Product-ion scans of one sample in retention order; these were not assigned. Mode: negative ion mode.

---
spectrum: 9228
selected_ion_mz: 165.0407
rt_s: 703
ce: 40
msms:
  74.9907: 95
  79.9572: 57
  91.0221: 45
  93.0009: 34
  121.0294: 188
  149.0094: 999
  150.0320: 20
  156.9458: 25
  165.0410: 218

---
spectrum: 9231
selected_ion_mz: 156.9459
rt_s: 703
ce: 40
msms:
  78.9590: 999
  156.9460: 913

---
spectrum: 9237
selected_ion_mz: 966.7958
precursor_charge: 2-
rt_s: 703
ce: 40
msms:
  156.9460: 469
  174.9566: 999
  350.9205: 439
  526.8844: 271
  702.8475: 63

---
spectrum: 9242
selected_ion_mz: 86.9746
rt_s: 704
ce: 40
msms:
  78.9590: 999

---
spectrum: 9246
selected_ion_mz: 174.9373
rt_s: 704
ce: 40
msms:
  78.9589: 403
  156.9460: 999

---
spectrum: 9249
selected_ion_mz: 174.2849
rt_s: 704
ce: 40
msms:
  78.9589: 455
  156.9458: 999

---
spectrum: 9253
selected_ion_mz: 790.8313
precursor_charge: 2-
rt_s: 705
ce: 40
msms:
  156.9461: 483
  174.9565: 999
  350.9204: 446
  526.8864: 171
  614.7519: 21

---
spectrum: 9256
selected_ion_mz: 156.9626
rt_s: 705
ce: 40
msms:
  78.9590: 999

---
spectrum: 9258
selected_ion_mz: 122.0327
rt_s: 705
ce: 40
msms:
  66.0348: 228
  78.9590: 391
  78.9690: 190
  94.0294: 747
  94.0375: 593
  95.0132: 201
  122.0331: 999

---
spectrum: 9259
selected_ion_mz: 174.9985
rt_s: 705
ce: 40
msms:
  78.9589: 424
  156.9459: 999

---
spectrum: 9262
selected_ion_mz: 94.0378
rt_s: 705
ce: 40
msms:
  55.0567: 13
  66.0348: 71
  75.9901: 22
  76.9699: 471
  78.9590: 526
  94.0378: 999

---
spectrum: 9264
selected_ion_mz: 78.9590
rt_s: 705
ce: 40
msms:
  78.9589: 999

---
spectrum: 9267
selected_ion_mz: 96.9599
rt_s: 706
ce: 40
msms:
  78.9589: 999
  96.9600: 172

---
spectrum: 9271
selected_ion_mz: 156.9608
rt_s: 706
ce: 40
msms:
  78.9589: 999

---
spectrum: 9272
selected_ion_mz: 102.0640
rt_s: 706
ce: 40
msms:
  73.0294: 613
  76.0604: 78
  102.0641: 999

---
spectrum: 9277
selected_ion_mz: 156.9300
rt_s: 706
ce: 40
msms:
  78.9589: 999

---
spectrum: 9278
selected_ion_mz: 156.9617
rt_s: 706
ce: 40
msms:
  78.9589: 999

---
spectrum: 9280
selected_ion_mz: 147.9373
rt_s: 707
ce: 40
msms:
  78.9588: 999
  106.1058: 93
  110.0552: 98

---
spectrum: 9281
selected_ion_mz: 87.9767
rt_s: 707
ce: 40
msms:
  78.9589: 999
  79.9630: 25
  80.9631: 723

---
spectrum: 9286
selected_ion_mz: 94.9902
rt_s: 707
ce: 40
msms:
  76.9699: 809
  78.9589: 999
  94.9901: 709

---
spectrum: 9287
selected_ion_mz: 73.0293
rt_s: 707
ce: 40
msms:
  64.0930: 7
  73.0294: 999

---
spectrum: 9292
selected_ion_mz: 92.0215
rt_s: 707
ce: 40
msms:
  57.9986: 25
  59.9671: 64
  60.9664: 85
  69.9426: 26
  74.9905: 284
  75.9901: 999
  75.9942: 162
  92.0207: 187

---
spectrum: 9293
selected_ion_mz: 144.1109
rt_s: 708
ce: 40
msms:
  99.9258: 672
  101.0601: 74
  128.0045: 62
  144.1110: 999

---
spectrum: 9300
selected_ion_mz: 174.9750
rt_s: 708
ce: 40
msms:
  78.9589: 416
  156.9459: 999

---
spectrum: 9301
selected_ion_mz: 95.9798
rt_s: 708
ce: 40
msms:
  77.9694: 884
  78.9589: 999
  95.9800: 359

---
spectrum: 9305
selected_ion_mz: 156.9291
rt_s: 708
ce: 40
msms:
  78.9589: 999

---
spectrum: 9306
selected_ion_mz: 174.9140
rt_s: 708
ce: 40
msms:
  78.9589: 404
  156.9459: 999

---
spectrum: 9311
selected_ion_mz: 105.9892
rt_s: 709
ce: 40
msms:
  59.9962: 999
  78.9590: 207
  105.9891: 113

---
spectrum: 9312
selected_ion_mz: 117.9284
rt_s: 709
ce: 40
msms:
  65.0339: 5
  74.0246: 17
  100.9257: 216
  117.9285: 999

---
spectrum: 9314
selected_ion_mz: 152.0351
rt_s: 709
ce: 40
msms:
  78.9586: 59
  90.9234: 25
  122.0373: 310
  137.0192: 48
  152.0347: 999

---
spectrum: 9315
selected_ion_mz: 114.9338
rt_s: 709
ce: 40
msms:
  56.0489: 35
  71.0138: 76
  71.0501: 317
  97.9312: 239
  114.9339: 999

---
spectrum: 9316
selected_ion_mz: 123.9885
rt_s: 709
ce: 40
msms:
  61.9882: 158
  62.9640: 119
  78.9588: 999
  94.0298: 144

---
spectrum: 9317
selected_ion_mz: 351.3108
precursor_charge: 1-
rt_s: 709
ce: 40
msms:
  78.9589: 195
  156.9459: 761
  174.9565: 999

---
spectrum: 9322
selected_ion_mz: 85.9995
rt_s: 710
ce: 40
msms:
  58.0295: 23
  78.9590: 999
  85.9995: 685

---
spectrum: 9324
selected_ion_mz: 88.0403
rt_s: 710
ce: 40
msms:
  78.9590: 999
  80.9632: 837
  88.0401: 830

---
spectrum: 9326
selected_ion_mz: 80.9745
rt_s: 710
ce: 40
msms:
  62.9639: 63
  78.9589: 999
  80.9745: 979

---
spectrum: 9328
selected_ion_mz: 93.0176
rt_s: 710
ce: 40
msms:
  65.0395: 309
  73.0113: 508
  74.9906: 999
  76.9875: 546

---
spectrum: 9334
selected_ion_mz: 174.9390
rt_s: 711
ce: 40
msms:
  78.9590: 401
  156.9460: 999

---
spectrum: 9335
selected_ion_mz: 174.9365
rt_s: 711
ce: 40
msms:
  78.9589: 433
  156.9460: 999

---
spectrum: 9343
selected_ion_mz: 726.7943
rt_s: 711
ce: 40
msms:
  78.9591: 70
  156.9461: 116
  216.9132: 21
  276.8898: 74
  278.8685: 197
  338.8602: 60
  356.8558: 400
  374.8668: 999
  550.8307: 232

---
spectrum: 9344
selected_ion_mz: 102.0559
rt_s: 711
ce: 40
msms:
  73.0293: 331
  84.0455: 72
  102.0558: 999

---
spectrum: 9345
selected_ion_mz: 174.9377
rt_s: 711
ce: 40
msms:
  78.9590: 414
  156.9460: 999

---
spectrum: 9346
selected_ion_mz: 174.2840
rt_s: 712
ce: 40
msms:
  78.9589: 429
  156.9457: 999

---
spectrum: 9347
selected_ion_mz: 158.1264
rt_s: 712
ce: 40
msms:
  78.9589: 999
  79.9632: 69
  80.9632: 167
  158.1267: 224

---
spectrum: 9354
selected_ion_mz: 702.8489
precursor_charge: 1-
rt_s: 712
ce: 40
msms:
  78.9588: 82
  156.9459: 599
  174.9565: 999
  228.8941: 38
  350.9204: 386

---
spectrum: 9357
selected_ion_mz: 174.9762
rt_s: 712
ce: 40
msms:
  78.9590: 418
  156.9460: 999

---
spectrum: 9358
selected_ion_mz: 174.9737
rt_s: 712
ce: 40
msms:
  78.9589: 418
  156.9460: 999

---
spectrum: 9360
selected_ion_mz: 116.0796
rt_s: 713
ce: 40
msms:
  99.9257: 999
  116.0799: 115

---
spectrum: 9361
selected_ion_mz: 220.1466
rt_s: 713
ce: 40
msms:
  55.0442: 15
  55.0469: 11
  67.0423: 10
  71.0015: 12
  78.9589: 23
  97.8920: 11
  128.9612: 11
  148.0529: 69
  205.1236: 280
  220.1468: 999

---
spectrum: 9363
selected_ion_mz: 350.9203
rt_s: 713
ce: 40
msms:
  78.9588: 214
  156.9459: 789
  174.9565: 999
  304.2957: 33

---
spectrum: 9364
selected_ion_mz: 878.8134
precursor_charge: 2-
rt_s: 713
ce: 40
msms:
  156.9459: 421
  174.9565: 999
  350.9204: 532
  526.8841: 198

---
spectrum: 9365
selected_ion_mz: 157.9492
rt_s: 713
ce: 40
msms:
  78.9589: 999
  79.9631: 74
  80.9633: 82
  157.9495: 793

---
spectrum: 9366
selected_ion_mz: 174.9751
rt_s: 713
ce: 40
msms:
  78.9589: 430
  156.9459: 999

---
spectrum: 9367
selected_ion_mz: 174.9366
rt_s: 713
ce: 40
msms:
  78.9589: 410
  156.9459: 999

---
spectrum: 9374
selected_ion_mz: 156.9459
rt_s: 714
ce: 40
msms:
  78.9589: 999
  156.9460: 910

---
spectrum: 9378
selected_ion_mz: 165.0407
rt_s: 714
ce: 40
msms:
  74.9906: 89
  78.9590: 54
  79.9572: 66
  91.0219: 37
  93.0011: 36
  121.0293: 195
  147.8923: 21
  149.0094: 999
  156.9464: 36
  165.0409: 243

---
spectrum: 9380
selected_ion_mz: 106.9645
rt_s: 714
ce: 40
msms:
  62.9639: 28
  76.9797: 344
  78.9590: 999
  99.9261: 31

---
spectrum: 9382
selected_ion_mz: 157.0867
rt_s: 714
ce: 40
msms:
  78.9589: 999

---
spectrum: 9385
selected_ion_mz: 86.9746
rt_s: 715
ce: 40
msms:
  78.9589: 999

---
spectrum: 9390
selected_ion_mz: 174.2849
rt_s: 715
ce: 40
msms:
  78.9589: 439
  156.9457: 999

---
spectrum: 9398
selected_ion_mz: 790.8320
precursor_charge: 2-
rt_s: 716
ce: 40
msms:
  156.9460: 488
  174.9566: 999
  304.2670: 38
  350.9207: 439
  350.9691: 26
  526.8843: 141

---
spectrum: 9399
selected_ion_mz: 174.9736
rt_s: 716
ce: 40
msms:
  78.9589: 420
  156.9459: 999

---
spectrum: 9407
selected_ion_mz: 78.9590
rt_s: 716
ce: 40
msms:
  78.9589: 999

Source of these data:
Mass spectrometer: Thermo Q Exactive HF-X Orbitrap
Preparation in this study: Tissue (10 mg) extracted in 80% methanol with heavy-labelled internal standards; HILIC ZIC-pHILIC pH 9; Q Exactive HF-X, positive/negative polarity switching, full MS; pooled QC injected regularly.
Run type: pooled QC
Method: data-dependent MS/MS, negative mode
Sample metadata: chromatography: HILIC; SeQuant ZIC- pHILIC (150 x 2.1mm,5um); material: Brain
Title: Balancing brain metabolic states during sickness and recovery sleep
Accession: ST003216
